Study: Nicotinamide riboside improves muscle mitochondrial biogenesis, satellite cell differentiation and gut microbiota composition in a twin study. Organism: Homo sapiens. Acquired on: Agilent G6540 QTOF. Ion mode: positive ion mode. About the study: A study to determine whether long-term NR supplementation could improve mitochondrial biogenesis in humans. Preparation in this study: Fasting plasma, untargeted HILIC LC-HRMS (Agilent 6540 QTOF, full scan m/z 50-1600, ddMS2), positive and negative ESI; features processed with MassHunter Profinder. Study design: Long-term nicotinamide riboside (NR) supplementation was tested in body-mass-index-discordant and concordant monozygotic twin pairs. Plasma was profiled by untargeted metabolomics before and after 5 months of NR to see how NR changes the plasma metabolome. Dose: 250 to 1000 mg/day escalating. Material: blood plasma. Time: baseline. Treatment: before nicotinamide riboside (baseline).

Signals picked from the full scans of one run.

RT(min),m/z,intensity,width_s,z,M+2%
6.87,168.120,5.8e2,5,-,-
6.88,293.099,6.6e2,5,-,-
6.88,158.964,3.8e2,4,-,-
6.89,468.966,8.5e2,6,1,70
6.89,243.286,5.8e2,2,-,-
6.89,428.338,5.4e2,27,-,-
6.89,424.000,5.4e2,21,-,-
6.89,702.535,4.3e2,8,-,-
6.90,485.991,6.8e2,6,-,-
6.90,146.080,5.5e2,7,-,-
6.90,145.985,5.5e2,16,-,-
6.90,125.986,5.1e2,18,-,-
6.90,239.147,4.5e2,6,-,-
6.90,675.674,4.5e2,23,-,-
6.90,112.038,4.3e2,13,-,-
6.90,180.088,4.2e2,4,-,-
6.92,284.295,1.3e3,10,-,-
6.92,398.375,3.8e2,4,-,-
6.93,384.403,5.9e2,16,-,-
6.93,490.947,3.9e2,8,-,-
6.93,147.057,3.8e2,5,-,-
6.94,383.399,1.2e3,19,-,-
6.94,141.958,6.5e2,12,-,-
6.94,282.280,6.0e2,2,-,-
6.94,453.398,4.7e2,15,-,-
6.95,157.132,5.9e2,7,-,-
6.95,316.320,5.9e2,4,-,-
6.95,134.045,5.6e2,4,-,-
6.95,142.097,4.8e2,5,-,-
6.95,170.128,3.9e2,3,-,-
6.96,136.112,8.3e2,20,-,-
6.96,409.373,4.0e2,14,-,-
6.97,584.472,5.7e2,46,-,-
6.98,502.089,1.2e3,6,1,-
6.98,534.041,7.8e2,6,-,-
6.98,556.021,6.6e2,3,-,-
6.99,373.068,1.1e3,3,-,-
6.99,200.040,9.5e2,5,-,-
6.99,524.069,7.5e2,5,-,-
6.99,689.108,5.8e2,4,-,-
6.99,256.001,5.6e2,7,-,-
6.99,387.046,5.4e2,6,-,-
6.99,571.461,4.9e2,59,-,-
6.99,349.092,4.4e2,4,-,-
6.99,83.060,4.3e2,5,-,-
6.99,259.025,4.1e2,5,-,-
6.99,130.086,3.9e2,4,-,-
7.00,365.065,1.0e3,4,-,-
7.00,502.085,8.6e2,4,1,-
7.00,165.112,6.1e2,7,-,-
7.02,380.338,8.8e2,31,-,-
7.02,196.146,4.1e2,6,-,-
7.02,138.059,4.0e2,6,-,-
7.03,222.114,8.8e2,11,-,-
7.05,227.175,8.6e2,26,-,-
7.05,316.322,3.9e2,3,-,-
7.06,237.233,6.3e2,12,-,-
7.06,90.935,6.1e2,15,-,-
7.06,126.103,6.1e2,4,-,-
7.06,378.322,5.8e2,5,-,-
7.07,615.487,4.0e2,14,-,-
7.07,59.061,3.8e2,7,-,-
7.08,103.050,4.8e2,9,-,-
7.08,428.383,3.9e2,10,-,-
7.09,239.151,6.1e2,6,-,-
7.09,111.056,4.0e2,9,-,-
7.10,64.016,1.1e3,4,-,-
7.10,395.357,5.7e2,24,-,-
7.10,145.076,4.5e2,13,-,-
7.11,229.197,6.1e2,3,-,-
7.11,186.981,5.7e2,6,-,-
7.11,644.495,5.3e2,18,-,-
7.11,124.039,4.9e2,14,-,-
7.12,184.985,9.2e2,14,-,-
7.12,336.320,7.5e2,14,-,-
7.12,174.956,5.7e2,3,-,-
7.13,614.482,7.2e2,16,-,-
7.13,184.145,5.4e2,5,-,-
7.13,114.091,5.1e2,4,-,-
7.14,453.394,5.8e2,3,-,-
7.14,520.120,4.7e2,2,-,-
7.15,349.231,1.9e3,2,-,-
7.15,130.097,1.2e3,2,-,-
7.15,116.071,1.2e3,3,-,-
7.15,521.125,6.6e2,3,-,-
7.15,377.327,4.9e2,37,-,-
7.15,208.133,4.4e2,12,-,-
7.16,130.159,1.9e3,45,-,-
7.16,114.055,5.4e2,23,-,-
7.17,227.156,5.6e2,7,-,-
7.18,394.164,1.1e3,5,-,-
7.18,628.500,4.5e2,23,-,-
7.19,364.342,7.1e2,26,-,-
7.19,600.468,5.2e2,46,-,-
7.21,227.175,5.2e2,18,-,-
7.21,336.324,4.6e2,6,-,-
7.22,195.186,6.9e2,8,-,-
7.22,285.297,3.9e2,9,-,-
7.23,468.389,9.4e2,17,-,-
7.23,538.537,4.8e2,55,-,-
7.23,239.150,4.5e2,4,-,-
7.23,453.399,4.5e2,4,-,-
7.23,644.489,4.0e2,3,-,-
7.25,276.196,8.6e2,4,-,-
7.26,537.535,8.7e2,38,-,-
7.26,413.267,5.6e2,22,-,-
7.26,679.506,4.2e2,10,-,-
7.27,384.404,4.9e2,9,-,-
7.27,708.502,4.2e2,4,-,-
7.28,515.102,5.7e2,4,-,-
7.28,316.320,5.5e2,48,-,-
7.28,157.078,5.3e2,7,-,-
7.28,111.056,4.1e2,9,-,-
7.29,129.102,1.6e3,4,-,-
7.29,349.140,8.1e2,2,-,-
7.29,364.341,6.9e2,10,-,-
7.29,276.193,6.3e2,6,-,-
7.29,439.381,6.1e2,53,-,-
7.29,191.078,5.7e2,4,-,-
7.29,279.159,4.7e2,9,-,-
7.29,247.039,4.3e2,2,-,-
7.29,157.132,4.1e2,10,-,-
7.29,251.184,4.1e2,16,-,-
7.30,84.080,2.0e3,3,-,-
7.30,347.138,1.5e3,3,-,-
7.30,139.123,1.0e3,5,-,-
7.30,176.119,6.8e2,5,-,-
7.30,514.097,5.8e2,2,-,-
7.30,203.064,5.3e2,12,-,-
7.30,492.115,5.0e2,2,-,-
7.31,382.379,1.2e3,26,-,-
7.31,272.234,5.5e2,12,-,-
7.31,493.120,5.2e2,5,-,-
7.32,658.511,5.5e2,42,-,-
7.32,103.050,5.2e2,20,-,-
7.32,255.155,5.0e2,5,-,-
7.32,162.111,4.6e2,6,-,-
7.33,428.332,4.8e2,4,-,-
7.33,377.324,4.7e2,4,-,-
7.33,282.279,4.5e2,10,-,-
7.33,340.350,3.9e2,10,-,-
7.34,199.130,7.2e2,12,-,-
7.34,378.322,3.9e2,7,-,-
7.35,70.065,8.9e2,5,-,-
7.36,312.325,5.4e2,9,-,-
7.36,311.313,3.9e2,14,-,-
7.37,162.127,4.3e2,5,-,-
7.38,182.985,1.6e3,13,-,-
7.38,90.935,5.9e2,7,-,-
7.39,172.957,8.3e2,7,-,-
7.39,229.197,4.8e2,8,-,-
7.39,148.113,4.0e2,12,-,-
7.40,584.476,4.1e2,5,-,-
7.41,226.160,6.4e2,15,-,-
7.41,385.348,4.9e2,10,-,-
7.41,425.370,4.8e2,4,-,-
7.42,141.959,1.5e3,7,-,-
7.42,125.986,1.2e3,5,-,-
7.42,225.131,7.5e2,20,-,-
7.42,395.352,4.2e2,6,-,-
7.42,213.195,4.1e2,6,-,-
7.42,675.677,4.1e2,9,-,-
7.43,142.097,8.3e2,11,-,-
7.43,708.509,5.7e2,33,-,-
7.43,628.499,4.4e2,29,-,-
7.45,527.158,1.6e3,3,-,-
7.45,104.071,1.4e3,20,-,-
7.45,157.134,5.2e2,4,-,-
7.45,242.220,4.7e2,4,-,-
7.45,137.070,4.0e2,17,-,-
7.47,435.321,9.5e2,35,-,-
7.47,167.013,7.9e2,6,-,-
7.47,540.447,6.9e2,21,-,-
7.47,340.349,3.9e2,12,-,-
7.48,364.341,7.9e2,23,-,-
7.48,143.118,7.8e2,8,-,-
7.49,279.159,4.6e2,12,-,-
7.49,282.280,4.4e2,5,-,-
7.50,425.365,3.9e2,3,-,-
7.51,184.985,4.5e2,9,-,-
7.51,325.202,4.4e2,10,-,-
7.52,212.142,7.6e2,14,-,-
7.53,428.338,5.1e2,7,-,-
7.54,395.357,6.6e2,7,-,-
7.55,359.009,7.3e2,4,-,-
7.55,239.149,5.5e2,4,-,-
7.55,155.117,4.1e2,6,-,-
7.56,355.011,1.6e3,3,-,-
7.56,357.009,1.3e3,4,-,-
7.56,384.400,4.2e2,24,-,-
7.56,469.394,4.1e2,8,-,-
7.56,203.064,3.8e2,8,-,-
7.57,424.363,9.6e2,37,1,-
7.57,496.420,8.6e2,46,-,-
7.57,664.457,7.9e2,13,-,-
7.57,377.327,5.2e2,21,-,-
7.57,311.314,5.0e2,12,-,-
7.58,307.002,5.1e2,3,-,-
7.58,181.168,4.8e2,18,-,-
7.59,239.016,1.4e3,6,1,41
